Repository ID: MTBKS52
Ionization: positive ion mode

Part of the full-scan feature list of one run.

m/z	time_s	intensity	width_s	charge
276.902	1081	2.6e1	5	-
525.734	1081	1.6e1	2	-
127.967	1081	1.5e1	2	-
129.961	1081	1.4e1	7	-
136.465	1081	1.3e1	3	-
110.971	1081	1.2e1	5	-
148.974	1081	1.1e1	4	-
413.770	1081	4.1e0	4	-
183.993	1081	2.9e1	4	-
244.874	1081	2.8e1	4	-
143.969	1082	4.2e1	4	-
112.520	1082	4.1e0	5	-
263.874	1083	4.3e1	4	-
172.002	1083	3.9e1	6	-
260.879	1083	2.8e1	4	-
151.959	1083	1.2e1	9	-
471.810	1083	5.1e0	5	-
480.731	1083	3.6e1	9	-
169.981	1083	3.4e1	7	-
361.807	1083	2.4e1	10	-
274.337	1083	5.1e0	5	-
134.480	1083	4.6e0	9	-
116.980	1083	4.1e0	4	-
276.904	1084	3.4e1	11	-
509.736	1084	2.9e1	4	-
102.950	1084	9.1e0	4	-
412.790	1084	9.1e0	4	-
186.431	1084	7.1e0	3	-
140.999	1084	1.2e1	4	-
129.957	1084	1.1e1	5	-
151.950	1084	8.6e0	4	-
250.882	1084	5.1e0	4	-
127.967	1085	1.2e1	6	-
411.780	1085	8.1e0	6	-
244.878	1085	3.6e1	13	-
112.962	1085	2.8e1	4	-
276.899	1085	2.8e1	4	-
262.876	1085	2.4e1	5	-
112.522	1085	8.1e0	5	-
184.995	1086	2.1e1	4	-
435.748	1086	1.2e1	3	-
451.801	1086	1.2e1	3	-
105.969	1086	8.1e0	4	-
236.954	1086	7.1e0	5	-
270.897	1087	1.2e1	5	-
108.965	1087	1.1e1	8	-
136.467	1087	1.0e1	4	-
115.974	1088	3.9e1	16	-
234.952	1088	1.2e1	6	-
414.762	1088	1.2e1	3	-
525.726	1088	1.1e1	5	-
247.873	1089	1.6e1	4	-
102.097	1089	1.6e1	8	-
158.003	1089	1.2e1	4	-
193.932	1090	1.8e1	7	-
263.878	1091	2.9e1	4	-
277.896	1091	2.0e1	5	-
160.988	1091	1.4e1	6	-
254.865	1091	8.1e0	4	-
259.900	1091	3.4e1	3	-
414.755	1091	1.5e1	4	-
112.961	1092	2.0e1	8	-
406.802	1092	1.2e1	4	-
131.938	1092	1.1e1	6	-
113.013	1092	4.1e0	3	-
153.958	1093	1.2e1	5	-
410.779	1093	1.0e1	4	-
202.024	1093	8.1e0	5	-
363.800	1094	3.9e1	8	-
193.931	1094	2.0e1	6	-
117.935	1094	1.8e1	5	-
201.017	1095	3.2e1	7	-
140.962	1095	2.1e1	5	-
453.796	1095	1.7e1	5	-
235.873	1095	1.4e1	8	-
125.969	1095	1.0e1	6	-
245.889	1095	4.5e0	3	-
116.972	1095	4.1e0	4	-
102.093	1096	1.1e1	2	-
131.976	1096	7.1e0	10	-
171.991	1096	6.1e0	4	-
118.946	1097	2.2e1	3	-
316.807	1097	6.2e0	4	-
115.978	1097	2.2e1	6	-
453.788	1098	1.6e1	4	-
151.952	1098	7.1e0	7	-
144.996	1098	5.1e0	6	-
410.758	1098	5.1e0	4	-
115.973	1098	2.1e1	13	-
406.809	1098	1.2e1	5	-
235.883	1099	1.1e1	3	-
102.096	1099	1.5e1	5	-
137.971	1099	1.0e1	3	-
193.926	1100	1.7e1	4	-
100.517	1100	9.1e0	4	-
171.997	1100	6.1e0	4	-
157.981	1100	5.4e0	5	-
418.795	1100	4.1e0	5	-
414.762	1101	8.1e0	9	-
157.045	1101	4.6e0	2	-
118.951	1103	3.1e1	7	-
160.994	1103	1.2e1	8	-
112.024	1103	8.1e0	6	-
570.684	1103	4.1e0	5	-
186.964	1103	4.1e1	5	-
218.873	1103	8.1e0	7	-
117.939	1104	2.1e1	7	-
201.016	1104	1.8e1	4	-
135.952	1104	1.3e1	10	-
129.052	1104	4.1e0	5	-
303.894	1104	1.7e1	8	-
235.877	1105	1.1e1	7	-
140.971	1106	1.6e1	4	-
140.960	1106	1.1e1	4	-
145.937	1107	2.6e1	5	-
234.955	1107	1.0e1	4	-
158.006	1107	9.1e0	4	-
153.956	1107	6.1e0	7	-
112.019	1108	6.1e0	5	-
110.023	1108	1.0e1	5	-
410.781	1108	6.9e0	3	-
289.904	1108	4.1e0	3	-
185.987	1109	2.1e1	4	-
107.958	1109	9.9e0	7	-
128.960	1109	4.2e1	4	-
107.078	1109	4.1e0	4	-
281.038	1110	4.1e0	3	-
183.991	1111	7.1e0	3	-
143.968	1113	4.2e1	6	-
185.993	1113	1.9e1	7	-
363.807	1113	1.2e1	6	-
102.949	1113	4.1e0	6	-
130.970	1114	4.0e1	4	-
258.897	1114	3.7e1	5	-
145.939	1114	2.5e1	4	-
111.023	1114	8.1e0	6	-
118.948	1114	4.5e1	15	-
114.973	1114	2.1e1	8	-
186.971	1115	2.7e1	4	-
102.098	1115	1.5e1	10	-
193.922	1116	1.1e1	4	-
117.942	1118	2.5e1	5	-
140.966	1118	1.2e1	6	-
101.968	1118	7.7e0	5	-
398.762	1118	5.1e0	5	-
146.945	1118	1.7e1	11	-
145.931	1119	2.3e1	3	-
163.945	1119	7.1e0	2	-
139.030	1120	5.1e0	11	-
149.957	1121	1.1e1	6	-
277.925	1121	5.7e0	6	-
276.903	1121	6.1e0	6	-
139.971	1122	3.0e1	7	-
117.939	1122	2.8e1	5	-
193.930	1123	1.0e1	4	-
138.981	1124	4.4e0	3	-
153.961	1124	6.6e0	5	-
144.960	1124	6.1e0	4	-
186.963	1125	1.7e1	5	-
112.967	1125	8.1e0	4	-
114.968	1125	1.5e1	4	-
363.802	1125	6.5e0	4	-
130.970	1126	3.2e1	13	-
128.959	1126	2.7e1	6	-
100.935	1126	1.6e1	8	-
304.902	1126	4.1e0	4	-
185.991	1127	2.0e1	2	-
131.983	1127	4.1e0	3	-
156.982	1128	5.8e0	5	-
146.948	1129	1.9e1	9	-
184.994	1129	8.2e0	9	-
409.792	1129	4.1e0	5	-
142.971	1130	3.1e1	9	-
146.942	1130	1.9e1	4	-
107.073	1131	9.1e0	5	-
128.957	1131	3.4e1	11	-
135.949	1131	3.2e1	8	-
117.942	1131	3.0e1	18	-
126.960	1131	4.3e0	5	-
102.098	1132	1.7e1	11	-
223.066	1132	5.1e0	4	-
142.966	1132	3.4e1	4	-
143.967	1132	3.0e1	5	-
141.001	1132	1.2e1	3	-
143.962	1134	3.6e1	4	-
177.995	1134	5.1e0	6	-
114.974	1135	1.4e1	4	-
160.995	1136	2.1e1	8	-
185.994	1136	1.6e1	13	-
414.755	1136	7.1e0	5	-
139.971	1136	2.8e1	8	-
115.969	1136	7.1e0	4	-
135.953	1137	2.4e1	9	-
398.800	1137	4.1e0	4	-
100.935	1139	1.8e1	7	-
143.967	1139	2.9e1	3	-
235.871	1139	7.1e0	7	-
159.970	1140	1.8e1	4	-
195.921	1141	6.1e0	7	-
112.976	1141	4.1e0	4	-
220.047	1142	9.6e0	7	-
139.974	1142	2.7e1	4	-
161.000	1142	2.1e1	6	-
177.990	1142	6.4e0	5	-
145.939	1143	3.4e1	5	-
155.005	1143	2.6e1	7	-
117.941	1143	3.0e1	8	-
142.964	1143	2.6e1	6	-
158.966	1146	3.9e1	4	-
174.038	1146	5.1e0	6	-
135.950	1146	2.9e1	4	-
186.964	1147	1.9e1	3	-
142.971	1147	2.3e1	3	-
128.957	1148	2.4e1	10	-
144.969	1148	1.4e1	4	-
128.043	1148	5.1e0	2	-
143.966	1149	3.5e1	20	-
100.972	1149	5.1e0	5	-
128.951	1150	1.6e1	5	-
223.083	1150	5.1e0	5	-
111.975	1150	4.1e0	4	-
263.861	1151	7.6e0	4	-
102.949	1151	4.1e0	5	-
130.974	1152	2.3e1	24	-
155.008	1152	2.3e1	8	-
102.095	1152	1.5e1	3	-
107.957	1152	1.2e1	5	-
145.935	1154	3.4e1	6	-
135.950	1154	3.7e1	7	-
159.975	1155	1.5e1	5	-
146.942	1155	1.8e1	5	-
155.010	1156	2.3e1	3	-
102.097	1156	1.7e1	6	-
128.959	1157	2.1e1	7	-
182.979	1157	1.2e1	8	-
139.025	1157	6.8e0	4	-
155.006	1158	1.8e1	3	-
184.986	1158	6.1e0	4	-
139.972	1159	1.8e1	3	-
201.008	1160	9.1e0	4	-
117.939	1160	3.4e1	9	-
114.977	1160	1.4e1	4	-
107.954	1161	1.5e1	6	-
159.974	1161	1.0e1	5	-
363.785	1162	5.1e0	6	-
186.969	1162	1.4e1	5	-
146.944	1162	1.3e1	3	-
116.951	1162	4.1e0	4	-
155.009	1163	2.6e1	6	-
107.960	1164	1.7e1	2	-
160.997	1164	1.5e1	7	-
146.948	1165	1.1e1	3	-
140.994	1165	5.0e0	5	-
107.956	1166	8.4e0	3	-
128.958	1166	2.5e1	6	-
106.995	1167	4.1e0	6	-
